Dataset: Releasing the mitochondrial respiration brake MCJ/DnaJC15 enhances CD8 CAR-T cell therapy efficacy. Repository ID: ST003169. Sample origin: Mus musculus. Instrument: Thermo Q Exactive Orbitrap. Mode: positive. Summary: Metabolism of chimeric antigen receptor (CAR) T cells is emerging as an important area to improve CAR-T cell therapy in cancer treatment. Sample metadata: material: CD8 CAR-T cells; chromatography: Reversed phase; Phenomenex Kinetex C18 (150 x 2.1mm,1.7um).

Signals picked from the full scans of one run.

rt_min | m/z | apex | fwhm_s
1.81 | 430.265 | 1.3e5 | 3
1.81 | 392.749 | 1.3e5 | 2
1.81 | 187.096 | 1.2e5 | 4
1.81 | 158.118 | 1.2e5 | 2
1.81 | 414.762 | 1.2e5 | 2
1.81 | 436.775 | 1.1e5 | 2
1.81 | 453.344 | 1.1e5 | 2
1.81 | 372.223 | 1.1e5 | 1
1.81 | 797.415 | 1.1e5 | 2
1.81 | 317.123 | 9.8e4 | 1
1.81 | 141.091 | 9.2e4 | 15
1.81 | 911.316 | 8.3e4 | 2
1.81 | 428.262 | 8.1e4 | 2
1.81 | 189.148 | 8.1e4 | 2
1.81 | 92.504 | 8.0e4 | 10
1.81 | 573.205 | 7.5e4 | 2
1.81 | 911.549 | 7.2e4 | 2
1.81 | 425.753 | 6.9e4 | 2
1.81 | 797.271 | 6.5e4 | 2
1.81 | 447.766 | 5.6e4 | 2
1.81 | 218.139 | 5.6e4 | 2
1.82 | 183.102 | 2.9e5 | 4
1.82 | 153.091 | 1.8e5 | 2
1.82 | 511.328 | 1.7e5 | 1
1.82 | 117.091 | 1.6e5 | 2
1.82 | 446.296 | 1.4e5 | 2
1.82 | 229.104 | 1.3e5 | 4
1.82 | 459.257 | 1.2e5 | 2
1.82 | 480.801 | 1.1e5 | 1
1.82 | 386.238 | 1.1e5 | 1
1.82 | 171.138 | 1.0e5 | 2
1.82 | 290.142 | 9.7e4 | 2
1.82 | 233.186 | 9.4e4 | 2
1.82 | 408.251 | 8.7e4 | 1
1.82 | 458.788 | 8.7e4 | 1
1.82 | 452.277 | 8.7e4 | 1
1.82 | 152.107 | 8.4e4 | 2
1.82 | 384.235 | 8.2e4 | 2
1.82 | 143.959 | 7.6e4 | 13
1.82 | 474.291 | 7.2e4 | 4
1.82 | 332.243 | 6.9e4 | 2
1.82 | 450.274 | 6.3e4 | 2
1.82 | 236.186 | 5.8e4 | 2
1.82 | 181.086 | 5.4e4 | 4
1.82 | 226.084 | 5.4e4 | 1
1.82 | 277.096 | 5.2e4 | 1
1.82 | 307.511 | 5.1e4 | 6
1.82 | 213.110 | 4.9e5 | 2
1.82 | 149.023 | 2.7e5 | 2
1.82 | 180.066 | 2.5e5 | 1
1.82 | 489.314 | 2.1e5 | 2
1.82 | 195.993 | 2.0e5 | 11
1.82 | 533.341 | 1.9e5 | 2
1.82 | 577.367 | 1.4e5 | 2
1.82 | 191.128 | 1.3e5 | 2
1.82 | 490.323 | 1.2e5 | 2
1.82 | 515.170 | 1.1e5 | 2
1.82 | 272.132 | 1.0e5 | 1
1.82 | 309.131 | 1.0e5 | 3
1.82 | 416.249 | 9.6e4 | 1
1.82 | 524.828 | 8.2e4 | 2
1.82 | 555.856 | 8.1e4 | 2
1.82 | 944.384 | 7.9e4 | 2
1.82 | 562.343 | 7.8e4 | 2
1.82 | 846.367 | 7.8e4 | 2
1.82 | 227.089 | 6.9e4 | 3
1.82 | 546.841 | 6.7e4 | 2
1.82 | 911.395 | 6.4e4 | 2
1.82 | 209.078 | 6.2e4 | 6
1.82 | 551.184 | 5.8e4 | 1
1.82 | 297.131 | 5.8e4 | 5
1.82 | 155.070 | 5.6e4 | 11
1.82 | 285.074 | 5.4e4 | 1
1.82 | 139.018 | 5.2e4 | 5
1.82 | 584.357 | 5.1e4 | 2
1.82 | 540.330 | 5.0e4 | 2
1.83 | 237.170 | 9.6e5 | 2
1.83 | 259.152 | 9.0e5 | 2
1.83 | 115.964 | 5.0e5 | 11
1.83 | 363.238 | 3.0e5 | 3
1.83 | 331.139 | 2.6e5 | 2
1.83 | 90.008 | 1.6e5 | 5
1.83 | 258.131 | 1.3e5 | 1
1.83 | 269.172 | 1.2e5 | 2
1.83 | 599.380 | 1.2e5 | 1
1.83 | 371.131 | 1.1e5 | 2
1.83 | 174.957 | 8.9e4 | 10
1.83 | 621.394 | 8.6e4 | 1
1.83 | 91.009 | 8.5e4 | 9
1.83 | 211.169 | 7.2e4 | 3
1.83 | 282.227 | 6.5e4 | 2
1.83 | 251.125 | 6.2e4 | 8
1.83 | 460.275 | 5.7e4 | 1
1.83 | 157.086 | 5.7e4 | 11
1.83 | 643.406 | 5.4e4 | 2
1.83 | 199.097 | 5.4e4 | 5
1.83 | 504.302 | 5.3e4 | 2
1.83 | 178.086 | 5.1e4 | 3
1.83 | 167.034 | 4.9e4 | 2
1.83 | 425.215 | 4.7e5 | 58
1.83 | 182.190 | 4.2e5 | 2
1.83 | 117.960 | 2.2e5 | 9
1.83 | 116.524 | 1.3e5 | 7
1.83 | 366.176 | 1.1e5 | 1
1.83 | 167.999 | 9.5e4 | 11
1.83 | 140.996 | 8.5e4 | 11
1.83 | 351.225 | 8.4e4 | 2
1.83 | 185.081 | 8.0e4 | 6
1.83 | 464.299 | 7.8e4 | 2
1.83 | 523.002 | 7.8e4 | 1
1.83 | 281.196 | 7.7e4 | 2
1.83 | 171.100 | 7.4e4 | 6
1.83 | 449.624 | 7.0e4 | 2
1.83 | 347.204 | 6.7e4 | 2
1.83 | 478.975 | 6.4e4 | 2
1.83 | 125.060 | 6.1e4 | 6
1.83 | 325.222 | 5.7e4 | 1
1.83 | 493.650 | 5.6e4 | 2
1.83 | 628.382 | 5.5e4 | 2
1.83 | 127.076 | 5.3e4 | 13
1.83 | 182.962 | 4.9e4 | 5
1.84 | 213.142 | 2.8e5 | 3
1.84 | 273.131 | 1.8e5 | 2
1.84 | 119.014 | 1.5e5 | 10
1.84 | 218.211 | 1.4e5 | 2
1.84 | 362.254 | 1.2e5 | 3
1.84 | 119.528 | 1.0e5 | 16
1.84 | 267.120 | 9.5e4 | 3
1.84 | 281.175 | 9.3e4 | 2
1.84 | 281.136 | 8.7e4 | 4
1.84 | 251.149 | 6.8e4 | 2
1.84 | 537.676 | 5.3e4 | 2
1.84 | 194.081 | 1.1e6 | 2
1.84 | 385.220 | 2.4e5 | 4
1.84 | 295.115 | 9.1e4 | 3
1.84 | 474.308 | 6.5e4 | 2
1.84 | 290.160 | 5.6e4 | 2
1.84 | 318.300 | 5.2e4 | 2
1.84 | 91.505 | 5.5e5 | 11
1.84 | 227.128 | 2.4e5 | 3
1.84 | 99.014 | 1.6e5 | 1
1.84 | 270.042 | 9.1e4 | 2
1.84 | 287.233 | 8.6e4 | 3
1.84 | 341.243 | 8.6e4 | 3
1.84 | 482.142 | 5.6e4 | 2
1.85 | 245.136 | 6.1e5 | 2
1.85 | 94.045 | 6.0e5 | 16
1.85 | 223.154 | 5.1e5 | 2
1.85 | 249.110 | 1.1e5 | 2
1.85 | 283.115 | 5.9e4 | 6
1.85 | 364.241 | 5.8e4 | 2
1.85 | 103.076 | 5.2e4 | 2
1.85 | 331.205 | 2.8e5 | 2
1.85 | 268.212 | 2.5e5 | 2
1.85 | 184.133 | 1.5e5 | 3
1.85 | 102.536 | 1.5e5 | 12
1.85 | 257.168 | 1.2e5 | 4
1.85 | 345.154 | 7.5e4 | 3
1.85 | 307.267 | 6.1e4 | 2
1.86 | 284.207 | 7.4e5 | 2
1.86 | 329.159 | 2.8e5 | 83
1.86 | 100.014 | 1.2e5 | 14
1.86 | 172.956 | 1.2e5 | 8
1.86 | 202.144 | 1.1e5 | 3
1.86 | 224.125 | 8.0e4 | 2
1.86 | 267.180 | 7.7e4 | 2
1.86 | 269.137 | 7.3e4 | 8
1.86 | 293.084 | 6.5e4 | 2
1.86 | 599.549 | 5.6e4 | 4
1.86 | 252.157 | 4.9e4 | 2
1.86 | 309.127 | 1.3e6 | 2
1.86 | 172.133 | 1.1e6 | 2
1.86 | 184.986 | 7.6e5 | 14
1.86 | 194.115 | 7.1e5 | 2
1.86 | 155.107 | 2.0e5 | 3
1.86 | 89.008 | 1.3e5 | 24
1.86 | 101.509 | 1.1e5 | 11
1.86 | 98.014 | 1.1e5 | 25
1.86 | 217.191 | 7.7e4 | 2
1.86 | 295.151 | 6.8e4 | 4
1.86 | 280.152 | 6.3e4 | 3
1.86 | 225.535 | 6.2e4 | 1
1.86 | 323.147 | 5.9e4 | 6
1.86 | 247.154 | 5.1e4 | 2
1.86 | 260.149 | 4.9e4 | 3
1.87 | 200.521 | 1.1e6 | 4
1.87 | 156.991 | 5.5e5 | 11
1.87 | 169.086 | 3.7e5 | 4
1.87 | 158.986 | 2.3e5 | 10
1.87 | 341.157 | 1.1e5 | 4
1.87 | 375.098 | 1.1e5 | 1
1.87 | 169.134 | 9.5e4 | 2
1.87 | 446.756 | 8.5e4 | 6
1.87 | 173.117 | 7.6e4 | 3
1.87 | 258.170 | 7.6e4 | 4
1.87 | 95.044 | 7.1e4 | 10
1.87 | 113.519 | 6.6e4 | 4
1.87 | 151.075 | 6.0e4 | 9
1.87 | 149.988 | 5.6e4 | 11
1.87 | 307.100 | 5.0e4 | 1
1.87 | 300.278 | 1.2e6 | 4
1.87 | 244.215 | 2.9e5 | 4
1.87 | 295.212 | 2.1e5 | 3
1.87 | 287.146 | 2.0e5 | 3
1.87 | 317.193 | 1.5e5 | 3
1.87 | 214.123 | 1.3e5 | 2
1.87 | 399.162 | 1.2e5 | 2
1.87 | 394.207 | 1.0e5 | 2
1.87 | 265.165 | 9.9e4 | 4
1.87 | 163.146 | 9.2e4 | 2
1.87 | 381.245 | 8.6e4 | 5
1.87 | 242.100 | 8.2e4 | 2
1.87 | 256.170 | 8.1e4 | 2
1.87 | 169.122 | 7.3e4 | 11
1.87 | 412.254 | 6.7e4 | 1
1.87 | 456.280 | 6.3e4 | 1
1.87 | 268.027 | 5.9e4 | 1
1.87 | 399.199 | 5.5e4 | 4
1.87 | 143.107 | 5.0e4 | 2
1.87 | 128.071 | 4.8e4 | 3
1.88 | 445.766 | 9.6e5 | 5
1.88 | 355.064 | 7.7e5 | 2
1.88 | 381.112 | 5.1e5 | 2
1.88 | 99.014 | 2.0e5 | 5
1.88 | 90.008 | 2.0e5 | 3
1.88 | 296.243 | 1.6e5 | 3
1.88 | 359.170 | 1.6e5 | 3
1.88 | 213.146 | 1.1e5 | 1
1.88 | 312.238 | 8.1e4 | 3
1.88 | 466.771 | 8.0e4 | 8
1.88 | 326.217 | 7.7e4 | 3
1.88 | 473.797 | 7.2e4 | 5
1.88 | 318.139 | 6.9e4 | 1
1.88 | 302.145 | 6.1e4 | 2
1.88 | 235.094 | 5.8e4 | 3
1.88 | 265.105 | 5.5e4 | 3
1.88 | 154.990 | 1.2e6 | 37
1.88 | 113.964 | 1.1e6 | 17
1.88 | 271.151 | 4.4e5 | 2
1.88 | 200.855 | 4.1e5 | 4
1.88 | 112.520 | 3.5e5 | 10
1.88 | 438.758 | 3.4e5 | 6
1.88 | 459.276 | 2.9e5 | 5
1.88 | 331.173 | 2.8e5 | 2
1.88 | 453.764 | 2.1e5 | 5
1.88 | 309.191 | 1.8e5 | 2
1.88 | 284.058 | 1.7e5 | 2
1.88 | 286.058 | 1.2e5 | 2
1.88 | 365.241 | 8.3e4 | 4
1.88 | 272.165 | 8.2e4 | 1
1.88 | 324.202 | 7.6e4 | 4
1.88 | 493.795 | 7.4e4 | 6
1.88 | 403.093 | 7.2e4 | 2
1.88 | 494.223 | 7.1e4 | 2
1.88 | 313.162 | 7.0e4 | 5
1.88 | 120.026 | 6.2e4 | 8
1.88 | 201.112 | 6.0e4 | 7
1.88 | 397.183 | 5.7e4 | 4
1.88 | 336.202 | 5.7e4 | 2
1.89 | 241.105 | 6.7e5 | 2
1.89 | 113.060 | 3.1e5 | 2
1.89 | 219.123 | 2.9e5 | 2
1.89 | 186.981 | 2.8e5 | 12
1.89 | 160.043 | 2.4e5 | 2
1.89 | 214.196 | 2.1e5 | 5
1.89 | 441.246 | 2.1e5 | 3
1.89 | 122.547 | 2.1e5 | 9
1.89 | 236.149 | 1.8e5 | 2
1.89 | 137.133 | 1.8e5 | 3
1.89 | 297.513 | 1.7e5 | 5
1.89 | 249.170 | 1.5e5 | 2
1.89 | 231.159 | 1.1e5 | 2
1.89 | 482.297 | 1.0e5 | 7
1.89 | 306.185 | 1.0e5 | 3
1.89 | 165.991 | 8.7e4 | 10
1.89 | 176.071 | 7.9e4 | 1
1.89 | 246.022 | 6.6e4 | 1
1.89 | 180.990 | 6.2e4 | 8
1.89 | 492.787 | 5.3e4 | 2
1.89 | 255.121 | 5.0e4 | 4
1.89 | 198.149 | 4.7e5 | 2
1.89 | 115.076 | 3.8e5 | 4
1.89 | 216.159 | 3.7e5 | 2
1.89 | 139.988 | 3.5e5 | 12
1.89 | 285.131 | 3.1e5 | 5
1.89 | 238.141 | 2.7e5 | 2
1.89 | 207.018 | 1.9e5 | 10
1.89 | 215.128 | 1.5e5 | 4
1.89 | 68.993 | 1.4e5 | 6
1.89 | 430.761 | 1.2e5 | 5
1.89 | 213.112 | 1.1e5 | 5
1.89 | 264.181 | 1.0e5 | 3
1.89 | 325.162 | 6.4e4 | 8
1.89 | 528.310 | 6.1e4 | 6
1.89 | 308.207 | 6.0e4 | 1
1.89 | 467.779 | 5.9e4 | 5
1.89 | 330.162 | 5.8e4 | 5
1.89 | 230.139 | 5.5e4 | 4
1.89 | 97.065 | 4.9e4 | 4
1.89 | 111.522 | 8.0e5 | 12
1.89 | 299.146 | 3.4e5 | 2
1.89 | 90.008 | 1.9e5 | 2
1.89 | 280.175 | 1.9e5 | 2
1.89 | 263.149 | 1.9e5 | 2
1.89 | 259.154 | 1.8e5 | 3
1.89 | 141.983 | 1.7e5 | 9
1.89 | 446.769 | 1.1e5 | 5
1.89 | 471.782 | 1.0e5 | 5
1.89 | 456.126 | 8.5e4 | 2
1.89 | 277.165 | 8.5e4 | 2
1.89 | 303.180 | 7.6e4 | 5
1.89 | 110.023 | 6.9e4 | 4
1.89 | 294.191 | 6.8e4 | 4
1.89 | 479.779 | 6.1e4 | 5
1.89 | 183.988 | 5.8e4 | 5
1.89 | 337.162 | 5.4e4 | 4
1.89 | 321.532 | 5.0e4 | 3
1.90 | 343.173 | 3.8e5 | 2
1.90 | 387.199 | 2.1e5 | 2
1.90 | 486.787 | 2.0e5 | 5
1.90 | 248.165 | 2.0e5 | 3
1.90 | 382.243 | 1.9e5 | 2
1.90 | 478.790 | 1.8e5 | 6
1.90 | 450.776 | 1.7e5 | 4
1.90 | 325.228 | 1.5e5 | 2
1.90 | 321.191 | 1.1e5 | 2
1.90 | 131.974 | 9.8e4 | 12
1.90 | 291.195 | 8.6e4 | 4
1.90 | 373.185 | 8.5e4 | 3
1.90 | 297.848 | 8.2e4 | 4
1.90 | 437.769 | 7.6e4 | 5
1.90 | 243.207 | 7.6e4 | 2
1.90 | 333.215 | 7.4e4 | 2
1.90 | 324.860 | 7.3e4 | 2
1.90 | 413.178 | 7.2e4 | 3
1.90 | 311.233 | 7.1e4 | 2
1.90 | 225.112 | 6.8e4 | 5
1.90 | 494.803 | 6.7e4 | 6
1.90 | 352.233 | 6.1e4 | 2
1.90 | 320.132 | 6.1e4 | 2
1.90 | 385.183 | 5.5e4 | 4
1.90 | 293.136 | 5.5e4 | 5
1.90 | 246.243 | 8.1e5 | 2
1.90 | 458.774 | 5.6e5 | 6
1.90 | 426.270 | 2.1e5 | 2
1.90 | 470.296 | 1.9e5 | 2
1.90 | 451.766 | 1.3e5 | 6
1.90 | 514.322 | 1.3e5 | 3
1.90 | 558.348 | 1.3e5 | 1
1.90 | 465.782 | 1.3e5 | 6
1.90 | 502.293 | 1.2e5 | 6
1.90 | 338.217 | 1.2e5 | 3
1.90 | 431.225 | 1.1e5 | 2
1.90 | 353.157 | 9.1e4 | 5
1.90 | 186.222 | 8.3e4 | 4
1.90 | 473.780 | 8.0e4 | 6
1.90 | 445.277 | 7.9e4 | 3
1.90 | 303.058 | 7.8e4 | 13
1.90 | 267.157 | 7.8e4 | 3
1.90 | 394.253 | 6.5e4 | 4
1.90 | 444.758 | 6.1e4 | 6
1.90 | 292.841 | 5.6e4 | 3
1.90 | 369.189 | 5.4e4 | 4
1.90 | 602.375 | 5.1e4 | 2
1.91 | 243.120 | 4.3e5 | 2
1.91 | 132.531 | 3.2e5 | 11
1.91 | 481.795 | 2.3e5 | 5
1.91 | 221.138 | 2.1e5 | 3
1.91 | 291.130 | 1.8e5 | 2
1.91 | 171.102 | 1.2e5 | 9
1.91 | 537.253 | 9.9e4 | 9
1.91 | 209.013 | 7.4e4 | 10
1.91 | 581.280 | 6.7e4 | 2
1.91 | 266.196 | 6.3e4 | 3
1.91 | 228.159 | 6.3e4 | 1
1.91 | 271.202 | 6.0e4 | 2
1.91 | 339.141 | 5.9e4 | 5
1.91 | 475.252 | 5.8e4 | 2
1.91 | 360.113 | 5.2e5 | 2
1.91 | 111.519 | 2.8e5 | 12
1.91 | 114.017 | 1.4e5 | 9
1.91 | 186.149 | 8.8e4 | 3
1.91 | 472.790 | 7.9e4 | 4
1.91 | 274.165 | 7.4e4 | 4
1.91 | 423.753 | 7.3e4 | 3
1.91 | 199.169 | 7.2e4 | 4
1.91 | 505.228 | 7.1e4 | 2
1.91 | 451.278 | 5.0e4 | 5
1.92 | 131.534 | 7.8e5 | 12
1.92 | 211.133 | 1.3e5 | 12
1.92 | 345.188 | 8.5e4 | 3
1.92 | 288.181 | 7.6e4 | 6
1.92 | 518.357 | 6.6e4 | 1
1.92 | 128.107 | 6.5e4 | 3
1.92 | 427.194 | 6.2e4 | 4
1.92 | 297.131 | 5.8e4 | 2
1.92 | 460.772 | 5.6e4 | 6
1.92 | 331.209 | 8.5e5 | 3
1.92 | 109.522 | 2.3e5 | 15
1.92 | 315.264 | 1.5e5 | 2
